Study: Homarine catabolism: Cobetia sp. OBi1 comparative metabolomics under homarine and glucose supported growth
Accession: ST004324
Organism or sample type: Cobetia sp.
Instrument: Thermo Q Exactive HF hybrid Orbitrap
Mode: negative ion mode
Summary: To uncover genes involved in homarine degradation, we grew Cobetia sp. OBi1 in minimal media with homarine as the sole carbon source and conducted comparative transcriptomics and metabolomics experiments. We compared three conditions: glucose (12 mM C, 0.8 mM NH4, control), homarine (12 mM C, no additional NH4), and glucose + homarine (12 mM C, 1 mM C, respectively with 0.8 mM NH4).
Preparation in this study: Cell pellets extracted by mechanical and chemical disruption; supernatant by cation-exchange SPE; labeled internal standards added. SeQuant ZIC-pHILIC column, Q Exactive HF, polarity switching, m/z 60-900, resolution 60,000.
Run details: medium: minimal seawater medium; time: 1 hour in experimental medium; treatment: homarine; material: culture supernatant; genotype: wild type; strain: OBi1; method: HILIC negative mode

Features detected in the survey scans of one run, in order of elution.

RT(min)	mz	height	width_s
18.25	100.003	7.7e4	11
18.25	166.062	7.5e4	10
18.25	198.955	7.1e4	26
18.25	127.050	6.6e4	9
18.25	89.013	6.0e4	6
18.27	61.002	2.1e5	5
18.27	228.050	7.8e4	7
18.27	146.024	7.3e4	60
18.29	144.056	1.1e5	5
18.29	219.175	6.2e4	29
18.29	185.083	4.9e4	13
18.30	144.975	7.0e4	18
18.30	82.960	5.3e4	5
18.32	102.055	5.9e4	23
18.32	114.935	5.4e4	14
18.35	138.940	1.4e5	60
18.36	406.904	7.4e4	4
18.36	152.035	6.7e4	28
18.36	224.039	6.4e4	10
18.36	150.030	6.0e4	20
18.36	191.975	5.8e4	24
18.36	134.072	5.1e4	13
18.38	71.013	6.1e4	17
18.39	146.035	8.1e4	16
18.39	185.010	6.2e4	10
18.39	108.039	4.7e4	9
18.41	61.017	9.2e4	8
18.41	173.977	6.9e4	7
18.41	242.979	6.2e4	32
18.41	154.959	5.9e4	6
18.41	133.059	4.9e4	9
18.44	328.926	9.9e4	93
18.44	157.086	6.7e4	28
18.46	82.040	2.5e5	14
18.46	222.915	7.1e4	27
18.47	284.268	7.1e4	29
18.47	123.934	4.7e4	9
18.49	93.018	4.6e4	7
18.50	84.019	9.8e4	13
18.50	76.987	6.7e4	11
18.50	123.019	5.1e4	7
18.52	161.045	2.8e5	4
18.52	135.044	3.7e4	7
18.55	172.970	8.0e4	29
18.55	228.050	6.7e4	12
18.55	237.125	5.1e4	9
18.56	216.089	9.2e4	6
18.56	103.039	6.9e4	21
18.58	293.177	5.7e4	7
18.58	112.039	5.6e4	16
18.61	227.202	5.3e4	6
18.64	122.035	3.1e5	23
18.64	123.019	1.0e5	22
18.64	114.935	5.4e4	15
18.67	154.947	6.6e4	28
18.70	135.056	1.1e5	26
18.70	284.268	9.1e4	6
18.70	242.929	8.3e4	33
18.70	71.013	7.3e4	13
18.72	61.115	3.1e5	17
18.72	173.977	6.9e4	14
18.74	160.051	1.6e5	20
18.74	150.030	9.9e4	12
18.74	201.078	9.5e4	15
18.74	192.972	6.3e4	11
18.75	141.001	3.0e5	97
18.75	157.011	1.7e5	19
18.75	212.876	1.6e5	16
18.75	211.278	1.5e5	22
18.75	93.020	1.3e5	13
18.75	227.126	1.2e5	63
18.75	68.024	1.1e5	16
18.75	143.071	9.5e4	41
18.75	185.010	8.4e4	20
18.75	124.001	7.5e4	17
18.77	61.027	1.2e5	33
18.77	159.011	9.1e4	18
18.77	122.967	7.1e4	9
18.77	152.035	6.2e4	8
18.78	162.955	5.2e4	7
18.80	325.185	1.1e5	26
18.80	272.925	1.0e5	9
18.80	110.043	7.5e4	18
18.81	89.023	1.5e5	10
18.81	162.959	7.5e4	26
18.83	186.933	2.3e5	99
18.83	210.078	6.4e4	8
18.84	82.960	9.2e4	26
18.84	71.013	7.7e4	6
18.84	123.933	6.0e4	7
18.86	238.095	8.4e4	30
18.86	144.975	8.3e4	25
18.86	304.921	6.8e4	6
18.87	178.062	9.1e4	16
18.87	280.906	8.2e4	23
18.87	127.050	7.5e4	8
18.87	108.039	7.4e4	10
18.87	133.059	5.3e4	5
18.89	184.063	9.3e4	15
18.89	120.019	8.8e4	32
18.89	154.947	7.2e4	26
18.89	103.039	5.4e4	8
18.91	101.023	2.6e5	65
18.91	161.083	1.1e5	8
18.91	89.013	5.8e4	9
18.92	135.035	6.9e4	33
18.94	216.089	9.3e4	7
18.94	185.083	6.7e4	6
18.95	138.940	1.2e5	27
18.95	138.943	1.0e5	47
18.97	111.937	2.6e5	104
18.97	143.071	8.8e4	46
18.98	250.948	1.1e5	54
18.98	165.078	7.3e4	48
18.98	124.023	4.6e4	8
19.00	158.016	1.1e5	20
19.00	102.055	9.0e4	27
19.00	112.985	8.5e4	73
19.00	159.011	8.0e4	19
19.00	174.974	6.8e4	8
19.03	69.008	1.8e5	11
19.03	76.003	1.6e5	7
19.03	94.004	1.4e5	6
19.03	284.268	7.5e4	13
19.03	185.010	7.3e4	9
19.04	87.044	2.2e5	332
19.04	188.931	4.3e4	7
19.06	111.055	2.4e5	6
19.06	157.012	1.6e5	39
19.06	138.030	9.2e4	35
19.06	205.073	9.0e4	9
19.06	101.035	7.7e4	6
19.06	228.089	6.7e4	14
19.08	61.998	2.1e5	78
19.08	146.024	7.2e4	50
19.08	210.079	6.6e4	8
19.09	107.024	3.4e5	13
19.09	86.024	3.0e5	77
19.09	84.019	1.1e5	27
19.09	72.992	1.0e5	40
19.09	123.019	8.6e4	20
19.11	280.906	8.0e4	5
19.11	406.903	6.2e4	7
19.11	300.920	5.0e4	7
19.12	117.018	1.3e5	47
19.12	325.185	9.1e4	9
19.12	89.013	7.3e4	11
19.12	235.122	7.2e4	20
19.12	230.105	5.1e4	8
19.14	61.027	8.8e4	38
19.14	250.948	8.8e4	49
19.15	71.013	7.2e4	39
19.17	216.089	9.9e4	15
19.17	196.063	8.6e4	12
19.17	193.073	7.3e4	12
19.17	159.030	4.7e4	6
19.18	117.055	6.2e4	14
19.20	127.050	8.2e4	16
19.20	103.039	6.7e4	10
19.20	304.921	5.6e4	7
19.20	135.035	4.5e4	5
19.21	227.128	9.6e4	12
19.21	237.125	8.1e4	10
19.21	242.979	5.6e4	8
19.21	157.086	5.2e4	7
19.23	101.035	7.8e4	35
19.23	136.942	6.3e4	31
19.25	61.036	7.7e4	12
19.25	114.935	5.7e4	20
19.25	127.014	5.0e4	6
19.26	198.956	7.6e4	24
19.28	284.268	7.2e4	26
19.29	100.985	3.1e5	155
19.29	227.202	5.4e4	7
19.29	102.019	4.9e4	10
19.29	156.939	4.5e4	8
19.31	99.008	9.2e4	46
19.32	238.095	1.0e5	17
19.34	110.024	8.0e4	29
19.35	134.960	4.9e4	11
19.37	102.055	8.1e4	47
19.37	325.185	5.7e4	23
19.40	272.925	8.7e4	38
19.40	122.967	6.7e4	16
19.40	154.947	5.7e4	10
19.40	149.962	5.1e4	7
19.42	172.970	9.9e4	62
19.43	214.082	3.4e5	8
19.43	328.926	9.8e4	36
19.45	196.063	8.2e4	5
19.45	191.094	8.0e4	22
19.45	144.975	7.5e4	42
19.45	82.960	5.4e4	8
19.48	113.023	5.9e4	24
19.48	141.030	5.5e4	7
19.48	123.999	5.2e4	19
19.49	133.051	3.0e5	8
19.49	107.043	2.6e5	18
19.49	121.040	2.1e5	12
19.49	189.078	2.1e5	9
